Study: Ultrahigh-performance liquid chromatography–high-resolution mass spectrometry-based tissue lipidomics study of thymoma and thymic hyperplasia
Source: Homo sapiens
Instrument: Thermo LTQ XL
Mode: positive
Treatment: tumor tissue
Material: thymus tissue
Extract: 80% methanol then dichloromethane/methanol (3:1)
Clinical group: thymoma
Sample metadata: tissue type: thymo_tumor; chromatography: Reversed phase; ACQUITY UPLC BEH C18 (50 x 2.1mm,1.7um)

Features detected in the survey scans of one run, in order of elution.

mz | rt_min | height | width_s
1017.988 | 15.28 | 1.6e4 | 11
660.664 | 15.28 | 1.6e4 | 10
251.144 | 15.28 | 1.5e4 | 122
643.606 | 15.28 | 1.4e4 | 29
915.782 | 15.28 | 1.3e4 | 38
846.291 | 15.33 | 1.5e4 | 14
948.741 | 15.33 | 1.2e4 | 11
1052.788 | 15.35 | 4.0e4 | 8
872.709 | 15.35 | 3.9e4 | 11
710.629 | 15.35 | 3.1e4 | 13
684.613 | 15.35 | 2.4e4 | 26
898.724 | 15.35 | 2.1e4 | 13
736.644 | 15.37 | 3.5e4 | 10
764.675 | 15.37 | 2.0e4 | 11
1078.803 | 15.37 | 1.8e4 | 14
886.748 | 15.37 | 1.1e4 | 42
738.659 | 15.38 | 1.5e4 | 11
676.659 | 15.38 | 1.5e4 | 11
846.693 | 15.38 | 1.3e4 | 9
922.724 | 15.40 | 1.2e4 | 11
788.675 | 15.41 | 1.8e4 | 16
762.660 | 15.43 | 2.3e4 | 15
1026.787 | 15.43 | 1.2e4 | 12
843.730 | 15.45 | 2.1e4 | 12
1028.789 | 15.45 | 2.0e4 | 8
695.702 | 15.45 | 1.3e4 | 9
189.102 | 15.46 | 5.0e4 | 85
407.332 | 15.46 | 4.2e4 | 72
830.662 | 15.46 | 2.2e4 | 9
790.691 | 15.46 | 1.5e4 | 13
942.811 | 15.46 | 1.2e4 | 35
384.339 | 15.46 | 1.2e4 | 8
1052.806 | 15.50 | 1.3e4 | 8
763.663 | 15.50 | 1.2e4 | 16
1054.805 | 15.51 | 1.9e4 | 12
914.779 | 15.51 | 1.8e4 | 35
890.781 | 15.53 | 5.6e4 | 42
888.764 | 15.53 | 3.1e4 | 35
522.560 | 15.53 | 2.4e4 | 8
189.097 | 15.53 | 2.3e4 | 99
533.525 | 15.53 | 2.0e4 | 10
429.416 | 15.53 | 1.6e4 | 57
862.748 | 15.53 | 1.4e4 | 39
198.258 | 15.53 | 1.3e4 | 6
622.648 | 15.53 | 1.2e4 | 7
916.796 | 15.54 | 4.5e4 | 28
384.336 | 15.54 | 2.5e4 | 36
831.665 | 15.54 | 1.1e4 | 10
436.341 | 15.56 | 3.4e4 | 69
578.623 | 15.58 | 1.5e4 | 9
945.830 | 15.58 | 1.2e4 | 12
113.107 | 15.61 | 3.5e4 | 81
882.733 | 15.63 | 3.6e4 | 6
103.123 | 15.63 | 1.8e4 | 30
457.436 | 15.64 | 3.9e4 | 72
840.706 | 15.64 | 1.1e4 | 13
431.411 | 15.66 | 3.4e4 | 81
130.159 | 15.68 | 2.3e4 | 71
920.769 | 15.68 | 1.4e4 | 10
892.738 | 15.69 | 2.7e4 | 12
738.660 | 15.74 | 4.4e4 | 10
636.665 | 15.74 | 3.9e4 | 8
712.644 | 15.74 | 2.9e4 | 13
920.310 | 15.74 | 1.8e4 | 15
125.107 | 15.74 | 1.7e4 | 42
1030.804 | 15.74 | 1.1e4 | 10
892.796 | 15.76 | 4.3e4 | 18
944.826 | 15.76 | 1.6e4 | 40
250.956 | 15.77 | 3.4e4 | 113
918.812 | 15.79 | 5.1e4 | 26
792.707 | 15.79 | 4.7e4 | 10
946.842 | 15.79 | 1.1e4 | 18
111.091 | 15.81 | 2.3e4 | 73
1054.820 | 15.81 | 1.7e4 | 12
790.692 | 15.82 | 9.1e4 | 12
116.143 | 15.82 | 6.5e4 | 93
485.467 | 15.82 | 1.8e4 | 34
844.739 | 15.84 | 4.8e4 | 11
1004.803 | 15.89 | 1.7e4 | 12
1030.819 | 15.91 | 1.7e4 | 11
842.724 | 15.92 | 1.1e5 | 11
870.754 | 15.92 | 3.8e4 | 12
891.783 | 15.92 | 2.8e4 | 45
864.764 | 15.92 | 1.8e4 | 53
885.671 | 15.94 | 1.5e4 | 11
104.107 | 15.97 | 2.7e4 | 64
384.338 | 15.97 | 2.4e4 | 16
429.418 | 15.97 | 1.3e4 | 31
752.675 | 15.97 | 1.3e4 | 24
899.709 | 15.99 | 2.8e4 | 8
115.123 | 15.99 | 2.8e4 | 79
915.683 | 15.99 | 2.4e4 | 11
918.754 | 15.99 | 2.2e4 | 15
995.330 | 15.99 | 2.0e4 | 9
994.328 | 15.99 | 1.7e4 | 13
198.254 | 15.99 | 1.4e4 | 26
550.590 | 15.99 | 1.2e4 | 8
138.055 | 16.00 | 6.6e4 | 151
944.769 | 16.00 | 3.2e4 | 16
802.765 | 16.00 | 2.8e4 | 11
273.254 | 16.00 | 1.4e4 | 74
847.822 | 16.03 | 1.2e4 | 9
198.256 | 16.07 | 1.2e4 | 8
221.060 | 16.10 | 1.2e4 | 70
429.396 | 16.12 | 1.6e4 | 8
882.751 | 16.12 | 1.3e4 | 12
804.707 | 16.13 | 1.6e4 | 18
856.738 | 16.13 | 1.5e4 | 12
797.662 | 16.13 | 1.3e4 | 8
121.120 | 16.13 | 1.1e4 | 28
847.758 | 16.15 | 9.2e4 | 9
740.676 | 16.15 | 4.8e4 | 14
778.691 | 16.15 | 1.8e4 | 22
823.679 | 16.15 | 1.6e4 | 10
839.652 | 16.15 | 1.4e4 | 10
813.635 | 16.15 | 1.1e4 | 7
865.668 | 16.18 | 2.7e4 | 9
980.802 | 16.18 | 1.2e4 | 14
921.830 | 16.18 | 1.2e4 | 26
384.365 | 16.18 | 1.1e4 | 28
163.004 | 16.20 | 1.1e5 | 13
163.116 | 16.20 | 9.3e4 | 13
384.335 | 16.20 | 2.3e4 | 23
163.227 | 16.20 | 1.5e4 | 8
849.694 | 16.21 | 2.4e4 | 11
896.719 | 16.21 | 2.2e4 | 9
870.714 | 16.21 | 2.0e4 | 5
1006.819 | 16.21 | 2.0e4 | 11
871.801 | 16.21 | 1.5e4 | 4
200.121 | 16.23 | 1.6e4 | 22
1068.347 | 16.23 | 1.4e4 | 10
844.772 | 16.23 | 1.3e4 | 11
198.258 | 16.24 | 2.4e4 | 11
1032.836 | 16.24 | 1.8e4 | 10
847.742 | 16.24 | 1.7e4 | 10
891.683 | 16.26 | 4.6e4 | 12
876.712 | 16.26 | 2.8e4 | 13
925.830 | 16.26 | 1.3e4 | 6
901.724 | 16.27 | 5.7e4 | 13
917.699 | 16.27 | 5.5e4 | 13
102.757 | 16.27 | 3.9e4 | 10
975.819 | 16.27 | 1.6e4 | 13
102.869 | 16.27 | 1.5e4 | 8
1071.345 | 16.27 | 1.4e4 | 6
901.794 | 16.27 | 1.2e4 | 13
102.310 | 16.29 | 2.8e4 | 6
875.709 | 16.30 | 4.6e4 | 13
429.367 | 16.30 | 1.8e4 | 23
870.841 | 16.30 | 1.1e4 | 8
898.745 | 16.30 | 1.0e4 | 8
754.691 | 16.32 | 2.8e4 | 17
384.335 | 16.32 | 2.5e4 | 17
384.373 | 16.32 | 1.2e4 | 19
384.326 | 16.32 | 1.2e4 | 21
165.894 | 16.32 | 1.1e4 | 10
804.781 | 16.33 | 5.8e4 | 8
768.690 | 16.33 | 2.5e4 | 17
198.260 | 16.33 | 2.1e4 | 6
200.122 | 16.33 | 1.6e4 | 6
872.791 | 16.33 | 1.5e4 | 6
974.817 | 16.35 | 2.3e4 | 28
849.839 | 16.35 | 1.2e4 | 8
102.533 | 16.36 | 4.4e4 | 3
714.618 | 16.36 | 1.8e4 | 8
806.724 | 16.38 | 1.1e5 | 11
832.740 | 16.38 | 9.7e4 | 10
780.708 | 16.38 | 8.1e4 | 12
972.800 | 16.38 | 1.8e4 | 16
102.534 | 16.40 | 5.6e4 | 7
163.228 | 16.40 | 4.2e4 | 7
102.645 | 16.40 | 3.4e4 | 6
912.801 | 16.40 | 2.5e4 | 8
976.833 | 16.40 | 2.2e4 | 6
429.419 | 16.40 | 1.1e4 | 9
163.339 | 16.41 | 1.9e4 | 6
927.739 | 16.41 | 1.1e4 | 7
943.713 | 16.41 | 1.1e4 | 20
768.707 | 16.43 | 6.8e4 | 13
823.758 | 16.43 | 3.6e4 | 6
338.330 | 16.43 | 1.9e4 | 6
841.669 | 16.43 | 1.7e4 | 11
868.689 | 16.44 | 2.0e4 | 9
1142.367 | 16.46 | 1.2e4 | 9
847.730 | 16.47 | 2.8e4 | 8
846.714 | 16.47 | 2.6e4 | 7
875.809 | 16.47 | 2.4e4 | 10
825.695 | 16.47 | 2.2e4 | 13
872.726 | 16.49 | 6.6e4 | 5
851.710 | 16.49 | 4.9e4 | 12
898.739 | 16.49 | 4.2e4 | 12
769.711 | 16.49 | 3.3e4 | 15
429.370 | 16.49 | 1.7e4 | 19
874.730 | 16.49 | 1.6e4 | 7
873.908 | 16.49 | 1.3e4 | 5
211.692 | 16.49 | 1.1e4 | 11
872.824 | 16.50 | 8.5e4 | 11
903.739 | 16.50 | 7.4e4 | 14
898.749 | 16.50 | 6.6e4 | 12
894.702 | 16.50 | 5.7e4 | 13
898.840 | 16.50 | 4.4e4 | 11
